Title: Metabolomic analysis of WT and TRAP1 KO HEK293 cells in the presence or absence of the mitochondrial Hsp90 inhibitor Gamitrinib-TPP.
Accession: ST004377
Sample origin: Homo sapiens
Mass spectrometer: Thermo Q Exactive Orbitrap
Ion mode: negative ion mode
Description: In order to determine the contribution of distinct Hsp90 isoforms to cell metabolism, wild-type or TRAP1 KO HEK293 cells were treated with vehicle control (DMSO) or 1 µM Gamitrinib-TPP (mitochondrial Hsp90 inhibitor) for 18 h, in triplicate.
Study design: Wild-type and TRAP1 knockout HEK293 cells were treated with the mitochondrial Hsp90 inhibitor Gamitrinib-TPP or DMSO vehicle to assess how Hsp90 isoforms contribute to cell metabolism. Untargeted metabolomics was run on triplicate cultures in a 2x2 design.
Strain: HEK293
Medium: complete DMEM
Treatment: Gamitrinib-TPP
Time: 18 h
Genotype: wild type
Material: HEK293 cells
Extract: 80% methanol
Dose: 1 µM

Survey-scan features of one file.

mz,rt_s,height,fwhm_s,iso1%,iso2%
419.058,595,4.1e4,19,-,-
119.039,595,4.0e4,24,-,-
298.990,595,3.9e4,16,-,-
342.087,595,3.8e4,9,-,-
215.114,595,3.5e4,22,-,-
131.986,595,3.3e4,27,-,-
425.066,595,2.7e4,10,-,-
293.069,595,2.6e4,6,-,-
179.048,596,1.7e5,17,-,-
116.929,596,1.6e5,51,-,-
337.055,596,9.7e4,21,-,-
135.031,596,7.4e4,10,-,-
119.031,596,5.6e4,13,-,-
217.019,596,4.7e4,29,-,-
283.042,596,2.8e4,15,-,-
250.145,596,2.7e4,8,-,-
383.065,596,2.7e4,13,-,-
222.044,597,2.0e5,15,-,-
179.063,597,1.3e5,19,-,-
321.068,597,1.0e5,25,-,-
141.023,597,8.0e4,22,-,-
178.973,597,6.2e4,23,-,-
280.979,597,4.3e4,23,-,-
217.041,597,3.7e4,21,-,-
352.105,597,3.6e4,40,-,-
412.129,597,3.4e4,18,-,-
233.068,597,2.6e4,6,-,-
402.108,599,1.0e5,15,-,-
277.033,599,9.8e4,42,-,-
307.084,599,9.0e4,18,-,-
211.040,599,8.1e4,12,-,-
179.045,599,6.3e4,14,-,-
214.950,599,5.3e4,16,-,-
268.068,599,5.1e4,30,-,-
311.169,599,4.5e4,42,-,-
239.090,599,3.8e4,9,-,-
139.985,599,3.2e4,9,-,-
162.031,599,2.8e4,80,-,-
215.024,600,1.7e5,29,-,-
135.045,600,1.6e5,7,-,-
219.034,600,9.2e4,28,-,-
141.013,600,7.1e4,32,-,-
178.992,600,5.6e4,22,-,-
89.008,600,4.4e4,19,-,-
294.057,600,4.4e4,9,-,-
166.054,600,3.9e4,83,-,-
146.082,600,2.7e4,13,-,-
215.019,601,5.9e4,22,-,-
258.982,601,5.9e4,25,-,-
100.041,601,4.2e4,103,-,-
239.023,601,4.0e4,26,-,-
398.053,601,3.7e4,7,-,-
113.029,601,3.6e4,17,-,-
133.992,601,3.3e4,34,-,-
173.046,601,3.1e4,78,-,-
170.046,601,3.0e4,6,-,-
114.028,602,2.8e5,38,17,-
212.055,602,1.3e5,14,-,-
417.188,602,5.4e4,14,-,-
179.121,602,4.4e4,10,-,-
103.029,602,3.8e4,17,-,-
209.067,602,3.7e4,8,-,-
155.010,602,3.3e4,6,-,-
186.077,602,2.6e4,11,-,-
376.072,604,1.9e5,12,-,-
132.030,604,1.7e5,36,-,-
360.132,604,1.5e5,7,-,-
316.050,604,1.2e5,11,-,-
211.084,604,1.1e5,12,-,-
447.120,604,1.1e5,12,-,-
159.066,604,1.0e5,55,-,-
234.047,604,1.0e5,16,-,-
354.077,604,8.2e4,10,-,-
190.072,604,8.2e4,14,-,-
401.076,604,6.2e4,24,-,-
458.075,604,5.8e4,10,-,-
370.054,604,5.5e4,10,-,-
436.081,604,5.2e4,10,-,-
408.162,604,5.1e4,10,-,-
159.041,604,3.5e4,19,-,-
141.009,604,3.3e4,6,-,-
445.083,604,2.6e4,5,-,-
95.014,605,2.6e5,34,-,-
273.121,605,1.0e5,11,-,-
202.083,605,9.0e4,8,-,-
462.097,605,6.7e4,13,-,-
387.099,605,5.8e4,10,-,-
95.976,605,5.7e4,30,-,-
283.102,605,5.6e4,11,-,-
392.046,605,4.7e4,10,-,-
221.012,605,4.5e4,22,-,-
155.091,605,4.1e4,14,-,-
86.033,605,4.0e4,16,-,-
130.957,605,4.0e4,15,-,-
155.021,605,3.8e4,45,-,-
414.111,605,3.5e4,7,-,-
124.007,605,3.2e4,21,-,-
170.083,605,3.1e4,25,-,-
152.044,606,1.4e5,19,-,-
162.041,606,1.4e5,13,-,-
161.057,606,1.3e5,10,-,-
135.045,606,1.3e5,5,-,-
169.098,606,1.2e5,48,-,-
132.038,606,1.0e5,35,-,-
305.096,606,8.9e4,13,-,-
178.993,606,6.2e4,29,-,-
522.183,606,5.0e4,8,-,-
341.120,606,4.2e4,5,-,-
122.033,606,3.5e4,82,-,-
220.887,606,3.4e4,32,-,-
128.933,606,3.1e4,17,-,-
365.117,607,3.1e5,13,24,-
463.094,607,2.7e5,23,17,-
228.039,607,1.5e5,18,-,-
250.021,607,7.3e4,14,-,-
221.025,607,7.3e4,45,-,-
142.026,607,5.4e4,11,-,-
220.083,607,5.2e4,12,-,-
197.097,607,5.2e4,13,-,-
392.129,607,4.7e4,13,-,-
203.104,607,4.4e4,7,-,-
381.091,607,4.1e4,12,-,-
171.041,607,3.9e4,8,-,-
267.072,607,3.8e4,29,-,-
145.062,607,3.5e4,7,-,-
361.007,608,2.0e5,26,-,-
349.162,608,1.0e5,22,-,-
589.219,608,9.6e4,11,-,-
97.030,608,9.5e4,42,-,-
518.169,608,8.9e4,11,-,-
198.050,608,7.8e4,14,-,-
288.051,608,7.5e4,12,-,-
272.074,608,7.1e4,13,-,-
213.063,608,3.7e4,7,-,-
233.103,608,3.5e4,10,-,-
188.021,609,2.5e5,20,-,-
282.034,609,1.9e5,20,-,-
83.014,609,1.1e5,34,-,-
387.165,609,9.8e4,13,-,-
304.028,609,8.0e4,15,-,-
135.024,609,7.8e4,9,-,-
72.017,609,7.7e4,37,-,-
245.114,609,7.0e4,8,-,-
341.072,609,6.7e4,17,-,-
360.011,609,5.5e4,27,-,-
284.111,609,4.5e4,11,-,-
93.009,609,4.3e4,9,-,-
676.330,609,3.9e4,6,-,-
698.313,609,3.8e4,8,-,-
145.026,609,3.7e4,11,-,-
341.150,609,3.3e4,14,-,-
131.046,611,3.2e5,13,-,-
323.079,611,2.2e5,14,-,-
392.201,611,8.9e4,11,-,-
190.018,611,7.4e4,19,-,-
452.139,611,7.0e4,12,-,-
205.053,611,6.6e4,34,-,-
567.237,611,5.4e4,11,-,-
127.004,611,5.1e4,46,-,-
166.039,611,5.1e4,10,-,-
179.050,612,1.9e5,11,-,-
261.132,612,1.9e5,12,-,-
99.045,612,1.0e5,44,-,-
124.004,612,1.0e5,14,-,-
81.035,612,5.9e4,25,-,-
545.253,612,5.7e4,9,-,-
232.094,612,3.8e4,13,-,-
118.046,613,3.3e5,6,-,-
284.117,613,1.8e5,13,-,-
546.172,613,1.8e5,18,-,-
299.088,613,1.7e5,13,-,-
112.052,613,1.6e5,26,-,-
311.110,613,1.5e5,14,-,-
269.088,613,1.1e5,33,-,-
222.062,613,1.1e5,34,-,-
226.065,613,6.1e4,39,-,-
130.057,613,5.4e4,9,-,-
113.061,613,4.7e4,9,-,-
424.154,614,2.5e5,12,23,-
298.101,614,2.4e5,8,-,-
298.251,614,8.2e4,13,-,-
322.084,614,8.1e4,34,-,-
316.097,614,6.6e4,11,-,-
155.009,614,5.4e4,19,-,-
130.067,614,4.7e4,12,-,-
255.072,614,3.9e4,12,-,-
298.132,615,2.9e5,14,-,-
232.065,615,2.3e5,36,-,-
89.044,615,2.1e5,20,-,-
179.064,615,2.0e5,38,-,-
118.085,615,1.8e5,13,-,-
163.050,615,6.5e4,23,-,-
179.119,615,5.9e4,24,-,-
107.035,615,5.9e4,9,-,-
133.014,615,5.8e4,8,-,-
440.128,615,5.7e4,9,-,-
577.207,615,5.7e4,7,-,-
98.044,615,4.8e4,12,-,-
287.077,617,1.1e5,12,-,-
203.029,617,7.0e4,13,-,-
